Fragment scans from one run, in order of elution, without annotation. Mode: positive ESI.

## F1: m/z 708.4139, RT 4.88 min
# below 5%
587.4032,592.4531,694.5302
# 5-20%
579.5344,694.3955
# above 20% of base peak
88.1138,679.3650,708.4144

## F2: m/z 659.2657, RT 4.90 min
# below 5%
519.3267,607.3955,625.3249
# 5-20%
385.2949,505.3516
# above 20% of base peak
625.4092,642.4360,659.2656

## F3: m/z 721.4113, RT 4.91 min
# below 5%
101.1079,385.2964,505.3522,519.3342,607.4070,642.5150,659.4135,659.4485,659.5049,659.5429
# above 20% of base peak
625.4061,642.4376,659.2631,721.4166

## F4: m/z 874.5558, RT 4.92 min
# below 5%
721.4794,721.5350
# 5-20%
313.2727,642.4353,721.3699,721.4117,724.3219,857.5163
# above 20% of base peak
597.4858,625.4103,659.2677,782.5017,782.5528,874.5668

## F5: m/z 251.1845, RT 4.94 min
# below 5%
57.0373
# 5-20%
59.0653,121.0359,139.0459,177.0535
# above 20% of base peak
59.0525,121.0272,149.0272,251.1850

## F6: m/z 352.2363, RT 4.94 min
# below 5%
87.0470,149.0578,251.1684
# 5-20%
59.0621,115.0752,203.1277,251.1918,313.1332,313.1606,313.2192,313.3366
# above 20% of base peak
74.0982,149.0228,205.0817

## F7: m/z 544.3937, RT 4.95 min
# below 5%
205.0849,313.3333,352.2499,352.2693,371.1798,371.2011,371.2729,445.2823,445.4074
# 5-20%
149.0218,352.2310,352.3547,445.3674
# above 20% of base peak
544.3976

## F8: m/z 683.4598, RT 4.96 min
# below 5%
313.1477,313.3336,352.2356,352.3571,371.2080,445.2384,527.3095,544.4783,544.5134,623.3212
# 5-20%
59.0633,445.3682
# above 20% of base peak
544.3971,683.4629

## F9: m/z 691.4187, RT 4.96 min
# below 5%
71.0626,352.3540,354.3711,445.3743,511.1972,567.2416,683.3500,683.3741
# 5-20%
623.3115
# above 20% of base peak
301.1404,413.2663,544.3984,683.4624,691.4147

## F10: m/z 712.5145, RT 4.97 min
# below 5%
59.0645,88.1127,352.3569,623.3177,683.3817,683.5872,691.5150,691.5662
# 5-20%
544.3973
# above 20% of base peak
301.1406,413.2644,683.4661,691.4143,712.5195

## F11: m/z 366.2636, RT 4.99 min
# below 5%
279.0937,309.2376,337.2185,354.2505,354.2812,354.3344
# 5-20%
284.2953,350.3423,366.2633
# above 20% of base peak
88.1134,354.3736

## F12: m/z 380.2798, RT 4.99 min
# below 5%
60.0823,251.0568,279.0958,337.2260,354.2365,363.3033,366.3269
# 5-20%
284.2950,350.3433,366.2640,366.3785,380.2838
# above 20% of base peak
102.1290,354.3728

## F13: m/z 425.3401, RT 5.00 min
# below 5%
175.1329,366.3658,367.3528,384.2954
# 5-20%
284.2891,302.1476,337.2238,350.3416,366.2716,380.2751
# above 20% of base peak
354.3730,367.2645,384.3340,425.3394

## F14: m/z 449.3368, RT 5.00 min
# below 5%
284.2982,302.1453,350.3403,354.2300,366.2684,366.3768,380.2778,384.2219
# 5-20%
367.2722,384.3322,425.3402
# above 20% of base peak
59.0637,354.3744,449.3420

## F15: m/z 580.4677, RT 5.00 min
# below 5%
302.1659,366.3770
# 5-20%
59.0641,133.0663,284.2909,302.1421,366.2690,367.2713,384.3344,413.3086
# above 20% of base peak
301.1398,354.3730,425.3374,449.3383

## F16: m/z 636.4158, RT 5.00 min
# 5-20%
367.2683,384.3279,413.3211,580.4008,580.4438,580.4874
# above 20% of base peak
301.1406,302.1476,354.3754,413.2980,425.3462,449.3396,619.2889,636.4175

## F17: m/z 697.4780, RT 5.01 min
# 5-20%
580.4659,580.5233,636.2962,638.4501
# above 20% of base peak
301.1412,302.1438,354.3700,384.3367,413.3049,425.3448,449.3370,619.2931,636.4136,636.4658

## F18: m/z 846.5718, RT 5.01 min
# below 5%
384.3297,425.3400,580.3923
# 5-20%
301.1422,302.1426,354.3736,413.3100,514.4601,619.2994,636.4277
# above 20% of base peak
449.3378,638.4490,697.5182,846.5698

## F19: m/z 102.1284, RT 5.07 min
# below 5%
53.0064,57.0737,58.0690,74.0978
# above 20% of base peak
60.0476,60.0837,102.1289

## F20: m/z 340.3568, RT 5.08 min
# below 5%
131.0684,279.0979,300.1874,323.2056,337.1864,337.2467,337.2873
# 5-20%
149.0258,337.2155
# above 20% of base peak
301.1424,340.3589

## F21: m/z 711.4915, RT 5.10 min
# below 5%
239.2378,391.2826,501.3696,693.5080
# 5-20%
59.0634,385.2949,433.3331,478.3885,519.3680,670.4700,675.4281
# above 20% of base peak
184.0741,653.4459,675.5436

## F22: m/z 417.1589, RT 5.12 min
# below 5%
57.0731,147.0260,353.2150
# 5-20%
147.1207,159.0798,261.1186,271.2000,285.2766,335.1685,335.1763,353.2333,400.3513
# above 20% of base peak
353.3568,417.1615

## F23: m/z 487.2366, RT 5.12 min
# 5-20%
59.0641,147.0222,147.1157,165.0295,229.0037,335.1890,353.3102,361.0944,417.2516,417.3345,417.3634,487.2339
# above 20% of base peak
353.3620,417.1597

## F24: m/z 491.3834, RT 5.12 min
# 5-20%
147.0189,147.1177,165.0309,305.0297,357.3004,361.1012,417.2368,487.3031,487.3435
# above 20% of base peak
59.0640,353.3613,417.1584,487.2406,491.3884

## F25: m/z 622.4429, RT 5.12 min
# 5-20%
223.0512,361.1006,487.2643,491.4292,566.2733
# above 20% of base peak
119.0862,353.3612,417.1601,487.2344,491.3897,510.1943,605.3082,605.4252,622.4474

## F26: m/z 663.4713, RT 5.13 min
# 5-20%
59.0636,223.0522,353.3615,487.2231,491.3919,509.1938,566.2416,605.3162
# above 20% of base peak
417.1608,510.1855,605.4188,622.3146,622.4388,663.4766

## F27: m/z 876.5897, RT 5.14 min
# below 5%
873.7654
# 5-20%
599.5012,798.5713
# above 20% of base peak
184.0738,391.2852,678.5076,702.5620

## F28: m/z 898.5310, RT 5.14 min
# below 5%
599.5029,678.5074,702.5633,715.4677,839.4568
# 5-20%
184.0736,898.5346
# above 20% of base peak
876.5547

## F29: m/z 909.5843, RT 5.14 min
# below 5%
385.2752,386.2785,722.2253,906.6422
# 5-20%
723.5368,876.5560,898.5390
# above 20% of base peak
724.5377

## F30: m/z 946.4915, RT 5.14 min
# below 5%
385.2751,386.2762,859.4577
# 5-20%
531.2186,723.5388,946.4935
# above 20% of base peak
724.5394,909.5503

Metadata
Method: QTOF positive mode
Run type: pooled QC
Study: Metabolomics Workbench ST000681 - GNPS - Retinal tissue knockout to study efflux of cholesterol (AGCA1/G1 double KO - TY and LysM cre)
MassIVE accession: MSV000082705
